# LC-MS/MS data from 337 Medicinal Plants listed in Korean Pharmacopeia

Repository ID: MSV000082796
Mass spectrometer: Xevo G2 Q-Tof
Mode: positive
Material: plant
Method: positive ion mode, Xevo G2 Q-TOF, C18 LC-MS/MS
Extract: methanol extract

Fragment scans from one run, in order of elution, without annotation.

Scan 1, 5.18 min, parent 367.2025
107.075 / 6; 171.038 / 9; 198.059 / 6; 200.065 / 14; 201.077 / 7;
226.044 / 11; 226.052 / 17; 226.061 / 6; 227.064 / 6; 228.066 / 100;
237.116 / 7; 273.976 / 6; 311.144 / 37; 312.136 / 8

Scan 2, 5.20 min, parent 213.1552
101.042 / 6; 103.052 / 24; 115.056 / 10; 116.049 / 7; 144.086 / 7;
146.095 / 13; 157.037 / 11; 157.088 / 7; 159.046 / 100; 160.055 / 8;
160.107 / 19; 165.000 / 5; 185.026 / 6; 186.032 / 11

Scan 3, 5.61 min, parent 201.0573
105.068 / 23; 106.991 / 19; 107.046 / 14; 113.964 / 12; 115.054 / 100;
116.052 / 13; 117.072 / 10; 127.053 / 13; 131.083 / 16; 143.048 / 22;
147.022 / 11; 163.123 / 17; 173.052 / 16; 201.055 / 12

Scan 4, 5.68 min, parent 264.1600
105.028 / 10; 123.043 / 100; 134.097 / 8; 137.061 / 7; 149.068 / 18;
156.993 / 14; 169.996 / 6; 171.120 / 16; 176.940 / 10; 177.057 / 5;
177.064 / 6; 222.973 / 9

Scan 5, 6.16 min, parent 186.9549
103.050 / 10; 103.058 / 10; 115.050 / 12; 115.056 / 29; 128.054 / 9;
130.038 / 11; 130.044 / 10; 131.046 / 100; 131.056 / 13; 132.043 / 9;
132.054 / 8; 143.048 / 14; 149.025 / 25; 157.067 / 12

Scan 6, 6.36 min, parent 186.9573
102.049 / 10; 103.054 / 10; 103.061 / 11; 104.056 / 9; 114.040 / 7;
115.058 / 34; 121.025 / 20; 122.964 / 10; 130.041 / 6; 131.047 / 100;
132.051 / 8; 149.015 / 13; 159.045 / 12; 160.050 / 12

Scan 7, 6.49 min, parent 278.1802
115.056 / 7; 119.082 / 7; 121.099 / 5; 123.044 / 12; 127.097 / 6;
134.095 / 6; 137.060 / 100; 138.066 / 6; 160.042 / 5; 199.049 / 5

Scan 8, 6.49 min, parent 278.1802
105.068 / 5; 122.033 / 15; 122.038 / 5; 123.035 / 6; 123.043 / 8;
137.059 / 100; 138.061 / 16; 149.020 / 6; 164.112 / 5; 176.149 / 5;
178.074 / 10

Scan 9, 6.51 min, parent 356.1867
109.068 / 13; 112.076 / 31; 129.064 / 14; 131.047 / 54; 135.045 / 100;
149.019 / 22; 189.056 / 30; 197.031 / 27; 203.075 / 13; 206.049 / 13;
211.084 / 12; 224.086 / 18; 253.084 / 12; 313.049 / 17

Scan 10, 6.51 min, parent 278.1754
108.077 / 6; 122.029 / 14; 122.036 / 22; 133.100 / 13; 135.041 / 12;
137.054 / 71; 137.061 / 100; 138.062 / 12; 154.079 / 8; 174.895 / 6;
190.005 / 9; 196.989 / 5; 201.058 / 5; 202.052 / 7

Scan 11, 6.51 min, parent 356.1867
129.075 / 21; 131.049 / 37; 135.042 / 100; 140.104 / 24; 143.047 / 14;
145.032 / 17; 145.067 / 16; 149.024 / 22; 159.049 / 15; 161.053 / 21;
161.063 / 22; 175.076 / 16; 195.084 / 60; 309.196 / 16

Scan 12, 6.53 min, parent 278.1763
103.051 / 12; 105.030 / 7; 122.036 / 73; 123.039 / 13; 134.089 / 15;
137.059 / 100; 138.060 / 17; 152.102 / 10; 159.001 / 9; 165.082 / 12;
173.055 / 14; 180.024 / 7; 197.924 / 9; 201.051 / 8

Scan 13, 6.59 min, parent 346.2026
103.055 / 12; 105.032 / 9; 105.066 / 13; 107.085 / 7; 123.044 / 9;
123.052 / 9; 135.043 / 100; 136.048 / 11; 140.109 / 9; 162.126 / 6;
177.010 / 12; 199.080 / 7; 213.096 / 8; 215.107 / 6

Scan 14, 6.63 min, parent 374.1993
103.053 / 13; 117.070 / 17; 124.114 / 15; 131.054 / 14; 135.042 / 100;
135.049 / 53; 151.047 / 9; 157.064 / 6; 161.056 / 7; 167.075 / 17;
170.060 / 7; 205.995 / 11; 272.166 / 8; 300.194 / 19

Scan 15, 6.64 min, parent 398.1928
148.037 / 6; 160.983 / 12; 169.099 / 10; 173.066 / 6; 239.047 / 6;
242.051 / 8; 255.997 / 6; 258.107 / 7; 298.805 / 7; 299.037 / 7;
380.173 / 11; 380.190 / 7; 381.206 / 10; 398.187 / 100

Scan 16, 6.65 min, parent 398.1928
150.083 / 41; 175.048 / 79; 184.039 / 54; 201.107 / 39; 201.227 / 36;
203.253 / 47; 230.044 / 100; 236.939 / 60; 265.985 / 37; 312.101 / 40;
333.162 / 80; 380.188 / 87; 381.185 / 80; 381.200 / 43

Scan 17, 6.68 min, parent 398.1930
105.072 / 12; 112.079 / 7; 124.038 / 4; 189.098 / 6; 196.108 / 11;
199.153 / 6; 211.060 / 5; 241.080 / 10; 246.158 / 6; 247.141 / 8;
343.186 / 5; 358.195 / 6; 380.185 / 16; 398.195 / 100

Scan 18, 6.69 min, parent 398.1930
118.043 / 4; 121.096 / 7; 145.103 / 5; 153.988 / 3; 157.044 / 2;
160.967 / 7; 169.080 / 4; 175.038 / 8; 201.021 / 4; 204.992 / 2;
212.091 / 3; 380.188 / 5; 381.191 / 3; 398.196 / 100

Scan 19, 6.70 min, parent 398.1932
107.052 / 11; 116.069 / 8; 136.048 / 12; 158.007 / 9; 168.974 / 5;
173.060 / 9; 184.994 / 5; 196.116 / 15; 211.003 / 6; 249.115 / 7;
301.077 / 6; 309.168 / 9; 380.178 / 10; 398.193 / 100

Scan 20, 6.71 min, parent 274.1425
105.070 / 20; 115.053 / 100; 119.055 / 9; 123.043 / 54; 133.059 / 15;
133.068 / 12; 143.048 / 32; 147.045 / 40; 151.102 / 7; 161.061 / 20;
162.059 / 7; 171.046 / 26; 189.055 / 47; 190.056 / 8

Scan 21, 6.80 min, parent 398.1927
135.038 / 9; 160.032 / 7; 166.974 / 7; 175.006 / 12; 183.121 / 8;
201.049 / 7; 219.091 / 7; 246.151 / 16; 257.091 / 7; 302.907 / 13;
380.171 / 21; 380.186 / 85; 381.177 / 22; 398.198 / 100

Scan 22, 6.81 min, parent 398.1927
130.044 / 2; 175.038 / 4; 201.055 / 4; 202.052 / 3; 218.004 / 3;
254.128 / 2; 262.114 / 2; 380.167 / 4; 380.188 / 49; 381.183 / 12;
398.191 / 100

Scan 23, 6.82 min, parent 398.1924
237.092 / 2; 332.108 / 2; 335.100 / 2; 380.161 / 6; 380.183 / 46;
381.179 / 8; 381.199 / 3; 382.204 / 2; 398.194 / 100

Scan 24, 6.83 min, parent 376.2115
119.074 / 12; 122.031 / 6; 133.072 / 7; 135.044 / 100; 135.095 / 12;
136.044 / 20; 177.155 / 12; 184.062 / 11; 184.085 / 7; 194.078 / 8;
197.096 / 8; 201.021 / 10; 246.056 / 8; 258.089 / 7

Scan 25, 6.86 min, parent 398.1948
173.062 / 7; 189.000 / 13; 201.037 / 7; 201.121 / 8; 214.969 / 12;
228.993 / 7; 229.006 / 8; 229.041 / 7; 232.986 / 12; 274.032 / 7;
295.177 / 8; 380.157 / 8; 380.183 / 73; 398.200 / 100

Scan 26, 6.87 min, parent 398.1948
115.051 / 5; 149.027 / 5; 175.039 / 4; 187.987 / 8; 201.053 / 4;
211.009 / 7; 214.980 / 5; 228.987 / 6; 234.981 / 5; 243.986 / 6;
340.155 / 5; 380.187 / 28; 381.219 / 7; 398.197 / 100

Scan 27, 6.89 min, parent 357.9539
121.062 / 9; 122.063 / 12; 134.097 / 12; 135.040 / 100; 135.049 / 72;
149.015 / 7; 152.099 / 7; 166.125 / 10; 173.049 / 16; 174.097 / 7;
183.080 / 12; 191.002 / 9; 227.104 / 14; 229.984 / 10

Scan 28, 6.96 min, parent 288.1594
112.074 / 13; 115.055 / 80; 116.058 / 11; 129.067 / 13; 131.045 / 21;
132.057 / 24; 137.059 / 100; 138.061 / 16; 143.050 / 50; 144.055 / 10;
151.101 / 23; 160.051 / 53; 171.040 / 45; 203.069 / 65

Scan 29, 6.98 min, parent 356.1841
112.072 / 8; 115.051 / 8; 128.062 / 9; 135.018 / 11; 135.039 / 100;
135.045 / 71; 137.052 / 8; 142.081 / 8; 157.061 / 9; 167.094 / 8;
169.046 / 8; 185.053 / 9; 199.070 / 11; 201.095 / 10

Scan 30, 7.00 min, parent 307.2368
109.020 / 11; 109.067 / 26; 110.056 / 9; 112.074 / 100; 112.081 / 16;
124.112 / 11; 137.048 / 10; 137.059 / 40; 154.082 / 30; 154.090 / 13;
194.142 / 21; 194.152 / 21; 194.160 / 9; 224.153 / 10
